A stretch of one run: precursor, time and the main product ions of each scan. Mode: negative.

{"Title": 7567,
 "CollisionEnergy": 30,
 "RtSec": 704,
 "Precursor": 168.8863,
 "msms": {"61.9871": 99, "122.8932": 999}}

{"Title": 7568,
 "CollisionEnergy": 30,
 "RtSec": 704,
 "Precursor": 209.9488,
 "msms": {"61.9871": 999, "209.9488": 746}}

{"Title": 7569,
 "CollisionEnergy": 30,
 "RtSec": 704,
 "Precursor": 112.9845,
 "msms": {"80.8113": 942, "85.2262": 904, "94.0457": 999}}

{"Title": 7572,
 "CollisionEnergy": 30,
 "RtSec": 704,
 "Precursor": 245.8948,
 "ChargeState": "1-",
 "msms": {"61.9871": 999, "199.9014": 402, "218.0049": 25, "245.8950": 433}}

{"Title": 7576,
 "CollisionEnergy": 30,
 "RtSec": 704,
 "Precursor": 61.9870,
 "msms": {"61.9870": 999}}

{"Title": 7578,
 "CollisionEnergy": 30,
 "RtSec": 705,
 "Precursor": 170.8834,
 "msms": {"61.9870": 99, "124.8901": 999}}

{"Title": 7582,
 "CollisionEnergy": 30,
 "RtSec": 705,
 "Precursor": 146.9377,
 "msms": {"61.9871": 999, "102.9479": 55}}

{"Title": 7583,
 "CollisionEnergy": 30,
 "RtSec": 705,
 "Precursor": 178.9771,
 "msms": {"90.9969": 299, "104.9269": 279, "134.9869": 999, "150.9532": 53, "158.9506": 43, "178.9773": 261}}

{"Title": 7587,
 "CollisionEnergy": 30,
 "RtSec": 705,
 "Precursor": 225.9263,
 "msms": {"61.9871": 999, "225.9265": 627}}

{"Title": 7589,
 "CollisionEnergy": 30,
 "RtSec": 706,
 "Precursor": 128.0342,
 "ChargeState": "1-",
 "msms": {"82.0284": 29, "101.1305": 20, "128.0342": 999}}

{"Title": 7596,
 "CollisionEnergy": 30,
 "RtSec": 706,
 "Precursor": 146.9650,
 "msms": {"61.9870": 999, "87.9242": 30, "102.9476": 73}}

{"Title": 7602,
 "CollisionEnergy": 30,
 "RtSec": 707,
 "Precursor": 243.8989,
 "msms": {"61.9871": 999, "103.9190": 85, "105.9241": 32, "149.9121": 38, "151.9152": 53, "197.9062": 468, "213.9148": 24, "215.9204": 102, "243.8995": 441}}

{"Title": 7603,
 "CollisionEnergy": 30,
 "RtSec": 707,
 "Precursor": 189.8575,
 "msms": {"61.9871": 155, "143.8642": 999, "161.8749": 510, "189.8575": 162}}

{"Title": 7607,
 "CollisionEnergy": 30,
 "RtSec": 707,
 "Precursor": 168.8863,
 "msms": {"61.9870": 99, "122.8931": 999}}

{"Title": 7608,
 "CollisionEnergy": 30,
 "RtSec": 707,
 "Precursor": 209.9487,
 "msms": {"61.9871": 999, "127.8690": 23, "209.9488": 735}}

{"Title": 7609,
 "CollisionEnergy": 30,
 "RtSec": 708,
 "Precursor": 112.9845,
 "msms": {"68.9946": 999, "83.0456": 641}}

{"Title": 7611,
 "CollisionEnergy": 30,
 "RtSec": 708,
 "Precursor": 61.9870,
 "msms": {"61.9870": 999}}

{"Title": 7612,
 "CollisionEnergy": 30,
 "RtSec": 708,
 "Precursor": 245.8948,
 "msms": {"61.9870": 999, "199.9015": 410, "217.9960": 26, "245.8948": 369}}

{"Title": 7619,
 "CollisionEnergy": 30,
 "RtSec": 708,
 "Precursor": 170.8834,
 "msms": {"61.9871": 98, "124.8901": 999}}

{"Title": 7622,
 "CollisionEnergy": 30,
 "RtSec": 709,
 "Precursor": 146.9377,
 "msms": {"61.9871": 999, "102.9479": 63}}

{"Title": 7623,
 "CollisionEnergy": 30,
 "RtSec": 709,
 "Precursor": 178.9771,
 "msms": {"90.9969": 243, "104.9269": 291, "134.9870": 999, "143.8640": 25, "150.9529": 52, "178.9771": 250}}

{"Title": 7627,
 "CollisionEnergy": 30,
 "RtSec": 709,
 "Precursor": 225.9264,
 "msms": {"61.9871": 999, "225.9265": 623}}

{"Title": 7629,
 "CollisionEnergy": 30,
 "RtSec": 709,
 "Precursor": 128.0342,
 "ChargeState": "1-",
 "msms": {"63.3079": 22, "128.0343": 999}}

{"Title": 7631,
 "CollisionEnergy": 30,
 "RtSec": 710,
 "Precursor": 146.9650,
 "msms": {"61.9870": 999, "87.9240": 38, "102.9476": 56}}

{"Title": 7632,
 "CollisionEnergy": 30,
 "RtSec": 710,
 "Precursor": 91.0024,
 "msms": {"52.5750": 842, "58.3542": 999, "62.9276": 814, "82.9369": 887}}

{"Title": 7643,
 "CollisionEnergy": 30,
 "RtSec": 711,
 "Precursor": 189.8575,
 "msms": {"61.9870": 149, "143.8642": 999, "161.8749": 480, "189.8575": 158}}

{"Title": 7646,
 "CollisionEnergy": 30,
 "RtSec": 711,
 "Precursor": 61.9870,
 "msms": {"61.9871": 999}}

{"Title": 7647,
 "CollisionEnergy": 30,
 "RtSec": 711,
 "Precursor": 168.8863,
 "msms": {"61.9871": 93, "122.8931": 999}}

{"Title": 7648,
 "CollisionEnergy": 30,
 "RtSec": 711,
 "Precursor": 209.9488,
 "msms": {"61.9871": 999, "209.9489": 715}}

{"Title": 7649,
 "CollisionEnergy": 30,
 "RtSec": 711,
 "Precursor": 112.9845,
 "msms": {"51.4777": 999, "55.5890": 833, "61.7638": 807, "68.9028": 842, "68.9943": 947, "71.7849": 961, "80.4330": 855, "90.4012": 834, "105.2148": 844, "109.1486": 959}}

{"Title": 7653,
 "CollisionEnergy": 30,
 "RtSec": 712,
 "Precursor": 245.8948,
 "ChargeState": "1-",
 "msms": {"61.9871": 999, "199.9013": 424, "245.8950": 420}}

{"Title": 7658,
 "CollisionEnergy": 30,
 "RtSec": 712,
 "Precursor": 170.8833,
 "msms": {"61.9870": 112, "124.8902": 999}}

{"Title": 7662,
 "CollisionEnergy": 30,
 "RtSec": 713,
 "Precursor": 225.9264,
 "msms": {"61.9871": 999, "225.9265": 634}}

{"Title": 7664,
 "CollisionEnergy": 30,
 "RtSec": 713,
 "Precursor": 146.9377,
 "msms": {"61.9871": 999, "102.9477": 53}}

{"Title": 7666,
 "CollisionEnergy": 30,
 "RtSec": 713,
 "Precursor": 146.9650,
 "msms": {"61.9871": 999, "87.9243": 23, "102.9475": 47}}

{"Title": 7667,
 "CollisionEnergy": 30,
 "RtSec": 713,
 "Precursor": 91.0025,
 "msms": {"51.1107": 951, "63.4614": 959, "82.9547": 999}}

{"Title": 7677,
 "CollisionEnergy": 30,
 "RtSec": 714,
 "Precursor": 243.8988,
 "msms": {"61.9871": 999, "103.9191": 70, "105.9241": 26, "149.9122": 32, "151.9154": 48, "197.9062": 470, "213.9162": 22, "215.9203": 81, "243.8995": 446}}

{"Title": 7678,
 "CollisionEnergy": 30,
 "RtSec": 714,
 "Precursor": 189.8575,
 "msms": {"61.9870": 136, "143.8642": 999, "161.8750": 436, "189.8576": 147}}

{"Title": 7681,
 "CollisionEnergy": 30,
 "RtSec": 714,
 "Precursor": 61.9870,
 "msms": {"61.9870": 999}}

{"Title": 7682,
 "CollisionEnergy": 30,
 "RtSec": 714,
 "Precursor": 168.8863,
 "msms": {"61.9870": 96, "122.8931": 999}}

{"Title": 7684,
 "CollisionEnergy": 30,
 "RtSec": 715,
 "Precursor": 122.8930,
 "msms": {"51.5159": 47, "53.1394": 48, "58.5977": 42, "59.2644": 49, "60.1862": 42, "115.5381": 42, "122.8932": 999}}

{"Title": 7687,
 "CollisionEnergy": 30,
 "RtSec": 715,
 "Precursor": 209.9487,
 "msms": {"61.9871": 999, "209.9488": 759}}

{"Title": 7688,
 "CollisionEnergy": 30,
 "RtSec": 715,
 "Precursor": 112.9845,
 "msms": {"68.9942": 999, "73.1572": 572, "75.4263": 570, "101.9474": 535}}

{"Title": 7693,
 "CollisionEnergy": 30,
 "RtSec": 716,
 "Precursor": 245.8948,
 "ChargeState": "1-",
 "msms": {"61.9871": 999, "199.9012": 411, "245.8949": 406}}

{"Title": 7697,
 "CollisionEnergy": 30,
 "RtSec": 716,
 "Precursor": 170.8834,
 "msms": {"61.9870": 85, "124.8901": 999}}

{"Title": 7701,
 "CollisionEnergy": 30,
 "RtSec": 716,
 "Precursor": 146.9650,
 "msms": {"61.9871": 999, "102.9476": 33}}

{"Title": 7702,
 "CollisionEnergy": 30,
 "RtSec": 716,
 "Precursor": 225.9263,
 "msms": {"61.9871": 999, "225.9265": 619}}

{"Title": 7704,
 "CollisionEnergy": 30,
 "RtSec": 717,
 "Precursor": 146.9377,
 "msms": {"61.9870": 999, "87.9240": 21, "102.9479": 39}}

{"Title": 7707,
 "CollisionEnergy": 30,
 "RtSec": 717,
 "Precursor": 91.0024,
 "msms": {"51.5724": 825, "58.0182": 848, "59.9368": 862, "62.0552": 752, "74.7433": 999, "84.3287": 736}}

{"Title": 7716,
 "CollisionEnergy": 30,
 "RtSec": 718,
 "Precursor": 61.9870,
 "msms": {"61.9870": 999}}

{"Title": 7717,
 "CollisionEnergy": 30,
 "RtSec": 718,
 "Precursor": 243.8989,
 "msms": {"61.9870": 999, "103.9190": 66, "105.9240": 24, "149.9125": 33, "151.9153": 43, "197.9061": 444, "213.9160": 22, "215.9203": 81, "243.8994": 418}}

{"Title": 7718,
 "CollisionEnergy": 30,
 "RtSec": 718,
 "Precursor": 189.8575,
 "msms": {"61.9870": 148, "143.8642": 999, "161.8749": 483, "189.8576": 160}}

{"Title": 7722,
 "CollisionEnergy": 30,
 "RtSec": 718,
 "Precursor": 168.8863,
 "msms": {"61.9871": 101, "122.8931": 999}}

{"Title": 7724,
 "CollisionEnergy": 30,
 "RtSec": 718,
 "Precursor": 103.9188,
 "msms": {"52.9833": 26, "53.6020": 25, "56.2351": 30, "56.7027": 31, "76.2266": 27, "79.3853": 32, "103.9191": 999}}

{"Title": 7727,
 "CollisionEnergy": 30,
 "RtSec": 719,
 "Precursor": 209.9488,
 "msms": {"61.9871": 999, "209.9488": 754}}

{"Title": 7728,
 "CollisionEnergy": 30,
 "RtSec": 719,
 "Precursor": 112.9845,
 "msms": {"56.5185": 878, "82.0751": 999}}

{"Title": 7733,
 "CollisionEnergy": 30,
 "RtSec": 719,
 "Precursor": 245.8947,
 "msms": {"61.9871": 999, "199.9012": 408, "245.8949": 415}}

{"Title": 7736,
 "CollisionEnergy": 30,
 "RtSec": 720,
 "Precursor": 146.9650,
 "msms": {"61.9870": 999, "102.9477": 40}}

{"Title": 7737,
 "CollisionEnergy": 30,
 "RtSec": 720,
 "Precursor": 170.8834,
 "msms": {"61.9870": 99, "124.8902": 999}}

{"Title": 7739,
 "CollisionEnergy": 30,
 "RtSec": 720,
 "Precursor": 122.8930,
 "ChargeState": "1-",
 "msms": {"57.2724": 45, "67.8383": 49, "81.2907": 49, "106.3964": 46, "122.8932": 999}}

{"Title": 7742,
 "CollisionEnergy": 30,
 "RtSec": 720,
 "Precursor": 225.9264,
 "msms": {"61.9870": 999, "225.9264": 604}}

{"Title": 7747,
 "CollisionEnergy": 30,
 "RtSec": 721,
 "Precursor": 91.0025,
 "msms": {"50.9561": 770, "51.0098": 834, "57.0879": 844, "68.0878": 995, "72.9488": 875, "72.9534": 968, "74.9427": 902, "77.9476": 860, "82.0348": 999}}

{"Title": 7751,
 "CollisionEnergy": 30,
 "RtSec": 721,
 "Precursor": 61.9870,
 "msms": {"61.9870": 999}}

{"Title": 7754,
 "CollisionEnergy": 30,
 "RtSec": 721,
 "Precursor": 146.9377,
 "msms": {"61.9871": 999, "87.9239": 24, "102.9474": 37}}

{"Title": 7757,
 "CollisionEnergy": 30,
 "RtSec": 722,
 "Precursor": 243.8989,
 "msms": {"61.9871": 999, "103.9191": 56, "105.9242": 20, "149.9123": 33, "151.9157": 41, "197.9061": 451, "215.9202": 74, "243.8994": 461}}

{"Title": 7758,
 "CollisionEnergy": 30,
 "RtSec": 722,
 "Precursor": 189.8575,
 "msms": {"61.9870": 146, "143.8642": 999, "161.8749": 478, "189.8575": 153}}

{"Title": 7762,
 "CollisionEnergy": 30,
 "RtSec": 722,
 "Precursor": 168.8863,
 "msms": {"61.9871": 94, "122.8931": 999}}

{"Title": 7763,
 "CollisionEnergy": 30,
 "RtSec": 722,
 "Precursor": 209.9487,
 "msms": {"61.9870": 999, "209.9487": 750}}

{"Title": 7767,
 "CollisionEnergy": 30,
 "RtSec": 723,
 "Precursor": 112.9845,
 "msms": {"78.6147": 949, "78.9675": 940, "82.9936": 925, "92.9948": 999, "97.7078": 976}}

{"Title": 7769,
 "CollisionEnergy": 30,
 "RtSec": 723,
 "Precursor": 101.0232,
 "msms": {"59.0128": 645, "66.0948": 513, "73.0281": 794, "101.0232": 999}}

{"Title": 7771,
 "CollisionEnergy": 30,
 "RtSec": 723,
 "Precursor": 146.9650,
 "msms": {"61.9871": 999}}

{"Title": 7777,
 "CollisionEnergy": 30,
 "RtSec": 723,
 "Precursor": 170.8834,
 "msms": {"61.9871": 87, "124.8902": 999}}

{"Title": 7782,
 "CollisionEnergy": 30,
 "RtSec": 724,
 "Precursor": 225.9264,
 "msms": {"61.9871": 999, "225.9265": 635}}

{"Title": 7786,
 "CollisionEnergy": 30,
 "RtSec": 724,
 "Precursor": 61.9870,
 "msms": {"61.9870": 999}}

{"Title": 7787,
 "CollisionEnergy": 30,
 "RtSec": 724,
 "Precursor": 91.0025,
 "msms": {"72.8069": 999, "75.2118": 959}}

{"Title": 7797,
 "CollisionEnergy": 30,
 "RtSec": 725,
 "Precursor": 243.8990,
 "msms": {"61.9871": 999, "103.9191": 59, "149.9125": 27, "151.9160": 44, "197.9061": 464, "215.9204": 63, "243.8995": 458}}

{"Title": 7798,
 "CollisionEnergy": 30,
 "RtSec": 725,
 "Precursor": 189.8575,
 "msms": {"61.9870": 159, "143.8642": 999, "161.8749": 490, "189.8576": 149}}

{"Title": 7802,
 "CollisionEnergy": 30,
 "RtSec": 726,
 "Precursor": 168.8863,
 "msms": {"61.9871": 94, "122.8931": 999}}

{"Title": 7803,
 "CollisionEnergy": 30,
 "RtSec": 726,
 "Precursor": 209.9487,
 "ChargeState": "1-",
 "msms": {"61.9870": 999, "209.9487": 759}}

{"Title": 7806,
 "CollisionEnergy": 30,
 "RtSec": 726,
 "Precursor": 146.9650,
 "msms": {"61.9871": 999, "102.9477": 27}}

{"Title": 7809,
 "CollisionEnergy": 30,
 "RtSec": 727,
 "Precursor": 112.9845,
 "msms": {"51.6601": 978, "54.4647": 964, "56.8135": 871, "68.9945": 999, "75.9489": 868}}

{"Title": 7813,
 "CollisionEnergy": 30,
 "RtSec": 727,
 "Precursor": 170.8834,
 "msms": {"61.9871": 99, "124.8901": 999}}

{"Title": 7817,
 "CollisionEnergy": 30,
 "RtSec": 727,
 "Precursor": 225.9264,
 "msms": {"61.9871": 999, "225.9265": 629}}

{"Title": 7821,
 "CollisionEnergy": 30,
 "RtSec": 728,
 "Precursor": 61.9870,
 "msms": {"61.9870": 999}}

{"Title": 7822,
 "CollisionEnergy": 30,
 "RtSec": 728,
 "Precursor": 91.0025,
 "msms": {"51.7846": 894, "58.2212": 994, "59.0443": 996, "71.8564": 979, "84.1287": 999}}

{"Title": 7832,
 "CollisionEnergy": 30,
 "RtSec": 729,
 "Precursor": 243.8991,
 "msms": {"61.9871": 999, "103.9191": 50, "105.9240": 21, "149.9126": 24, "151.9157": 40, "197.9062": 460, "215.9201": 64, "243.8995": 445}}

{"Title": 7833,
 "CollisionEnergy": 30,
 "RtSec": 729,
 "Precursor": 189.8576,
 "msms": {"61.9871": 162, "143.8642": 999, "161.8749": 480, "189.8575": 151}}

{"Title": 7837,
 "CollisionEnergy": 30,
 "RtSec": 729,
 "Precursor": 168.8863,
 "msms": {"61.9870": 93, "122.8931": 999}}

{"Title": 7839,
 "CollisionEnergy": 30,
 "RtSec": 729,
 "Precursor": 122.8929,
 "msms": {"67.0012": 53, "111.6675": 52, "122.8932": 999}}

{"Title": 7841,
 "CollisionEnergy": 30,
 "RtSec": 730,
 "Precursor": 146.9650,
 "msms": {"61.9870": 999, "102.9475": 31}}

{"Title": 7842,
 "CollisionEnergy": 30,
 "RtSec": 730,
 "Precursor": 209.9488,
 "msms": {"61.9870": 999, "209.9488": 705}}

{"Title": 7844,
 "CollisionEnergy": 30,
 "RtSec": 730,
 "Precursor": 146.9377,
 "msms": {"61.9871": 999, "102.9477": 33}}

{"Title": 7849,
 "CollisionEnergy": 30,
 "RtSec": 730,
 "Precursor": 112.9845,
 "msms": {"63.4650": 999, "65.0409": 818, "67.0444": 811, "67.5346": 869, "68.9944": 966, "82.7276": 951}}

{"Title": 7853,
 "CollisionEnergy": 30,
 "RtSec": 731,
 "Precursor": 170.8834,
 "msms": {"61.9870": 102, "124.8902": 999}}

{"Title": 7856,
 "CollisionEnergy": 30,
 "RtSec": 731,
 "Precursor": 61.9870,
 "msms": {"61.9870": 999}}

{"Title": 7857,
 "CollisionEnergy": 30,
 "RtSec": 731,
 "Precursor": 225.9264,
 "msms": {"61.9871": 999, "225.9265": 622}}

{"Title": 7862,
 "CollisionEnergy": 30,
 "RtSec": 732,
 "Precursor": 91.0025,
 "msms": {"53.9306": 999}}

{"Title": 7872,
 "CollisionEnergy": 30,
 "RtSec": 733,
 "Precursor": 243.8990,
 "msms": {"61.9871": 999, "103.9191": 43, "149.9126": 23, "151.9150": 40, "197.9062": 456, "215.9203": 59, "243.8995": 480}}

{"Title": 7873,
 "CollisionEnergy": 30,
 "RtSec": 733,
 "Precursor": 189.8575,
 "msms": {"61.9871": 149, "143.8643": 999, "161.8750": 482, "189.8576": 149}}

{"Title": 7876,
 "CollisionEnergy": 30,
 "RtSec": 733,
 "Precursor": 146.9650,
 "msms": {"61.9871": 999}}

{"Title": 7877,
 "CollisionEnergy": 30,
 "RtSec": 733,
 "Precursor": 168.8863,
 "msms": {"61.9871": 95, "122.8931": 999}}

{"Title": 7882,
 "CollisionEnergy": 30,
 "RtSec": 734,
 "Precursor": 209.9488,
 "msms": {"61.9870": 999, "209.9488": 762}}

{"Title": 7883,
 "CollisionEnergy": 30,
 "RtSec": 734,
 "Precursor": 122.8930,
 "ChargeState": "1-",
 "msms": {"54.9950": 53, "67.3863": 45, "71.6632": 47, "82.8201": 52, "93.3811": 45, "122.8931": 999}}

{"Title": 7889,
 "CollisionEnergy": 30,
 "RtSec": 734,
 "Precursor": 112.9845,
 "msms": {"64.9686": 999, "101.5837": 812}}

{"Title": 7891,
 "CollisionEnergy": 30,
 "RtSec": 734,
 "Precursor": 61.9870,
 "msms": {"61.9870": 999}}

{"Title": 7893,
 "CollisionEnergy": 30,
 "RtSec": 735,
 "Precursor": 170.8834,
 "msms": {"61.9871": 93, "124.8901": 999}}

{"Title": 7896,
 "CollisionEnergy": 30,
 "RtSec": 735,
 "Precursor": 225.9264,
 "msms": {"61.9870": 999, "225.9265": 632}}

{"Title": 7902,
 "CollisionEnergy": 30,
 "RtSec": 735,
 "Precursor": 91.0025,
 "msms": {"50.0638": 938, "69.4472": 999, "70.9246": 771}}

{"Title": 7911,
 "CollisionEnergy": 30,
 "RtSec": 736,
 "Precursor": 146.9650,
 "msms": {"61.9870": 999}}

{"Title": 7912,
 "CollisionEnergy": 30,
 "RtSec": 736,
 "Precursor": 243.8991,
 "msms": {"61.9870": 999, "103.9192": 50, "149.9125": 25, "151.9145": 36, "197.9061": 483, "215.9201": 53, "243.8994": 425}}

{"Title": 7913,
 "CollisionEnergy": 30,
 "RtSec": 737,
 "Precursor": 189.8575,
 "msms": {"61.9871": 149, "143.8642": 999, "161.8749": 488, "189.8576": 153}}

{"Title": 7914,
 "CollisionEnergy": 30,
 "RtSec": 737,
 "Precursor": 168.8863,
 "msms": {"61.9871": 97, "122.8931": 999}}

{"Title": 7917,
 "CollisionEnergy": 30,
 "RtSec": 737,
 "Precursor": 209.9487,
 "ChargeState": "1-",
 "msms": {"61.9871": 999, "209.9488": 741}}

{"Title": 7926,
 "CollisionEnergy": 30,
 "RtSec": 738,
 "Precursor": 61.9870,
 "msms": {"61.9870": 999}}

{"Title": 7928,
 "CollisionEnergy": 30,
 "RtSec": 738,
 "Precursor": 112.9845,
 "msms": {"51.8860": 861, "63.2008": 795, "64.5641": 896, "68.9943": 999, "70.2646": 807, "70.9633": 937}}

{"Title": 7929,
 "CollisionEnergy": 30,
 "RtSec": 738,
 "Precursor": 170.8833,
 "msms": {"61.9870": 95, "124.8901": 999}}

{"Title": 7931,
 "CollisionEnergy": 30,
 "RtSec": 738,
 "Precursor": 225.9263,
 "msms": {"61.9870": 999, "225.9264": 645}}

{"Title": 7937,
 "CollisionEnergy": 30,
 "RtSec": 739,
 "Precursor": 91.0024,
 "msms": {"56.0770": 999, "67.4959": 875, "71.6697": 864}}

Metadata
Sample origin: Arabidopsis thaliana
MS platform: Thermo Q Exactive HF hybrid Orbitrap
Material: plant tissue
Method: HILIC amide, negative mode
Title: Arabidopsis Nit1 knockout metabolomics
